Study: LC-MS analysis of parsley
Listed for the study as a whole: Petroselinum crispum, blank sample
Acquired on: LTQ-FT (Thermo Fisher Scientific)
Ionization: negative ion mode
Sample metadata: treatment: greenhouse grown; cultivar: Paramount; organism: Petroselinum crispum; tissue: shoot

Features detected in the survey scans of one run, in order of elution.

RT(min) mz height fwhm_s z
60.03 841.254 1.2e4 30 -
60.03 797.224 1.1e4 22 -
60.13 737.359 7.2e4 20 1
60.13 925.479 6.3e4 16 -
60.13 691.355 2.7e4 16 -
60.22 765.224 4.5e4 20 -
60.22 307.119 2.5e4 31 -
60.22 289.108 1.5e4 26 -
60.22 847.340 1.5e4 19 -
60.22 721.234 1.4e4 25 -
60.22 617.185 1.1e4 31 -
60.29 931.320 1.6e4 24 -
60.45 615.673 2.2e4 29 -
60.45 1011.313 1.4e4 25 -
60.45 1176.317 1.1e4 124 -
60.54 607.156 1.8e4 20 -
60.62 985.272 1.2e4 88 -
60.70 659.273 3.0e4 21 -
60.89 759.307 3.1e4 19 -
60.89 799.242 2.6e4 38 1
60.89 845.249 2.3e4 28 1
60.96 933.317 4.1e4 18 1
60.96 586.150 3.4e4 67 -
60.96 533.203 9.4e3 28 -
61.02 564.155 3.3e4 78 2
61.02 695.235 1.2e4 17 -
61.17 737.360 1.1e4 22 -
61.17 747.209 1.1e4 35 -
61.25 359.208 2.5e4 22 -
61.33 679.151 4.0e4 30 1
61.33 1299.280 3.1e4 26 1
61.46 191.056 2.0e4 964 -
61.46 699.248 1.1e4 20 -
61.54 944.267 1.5e4 30 -
61.60 933.337 6.6e4 27 1
61.60 513.642 1.8e4 30 -
61.60 645.272 9.9e3 31 -
61.66 813.222 2.2e4 23 -
61.74 441.249 2.8e4 23 -
61.74 487.255 1.1e4 23 -
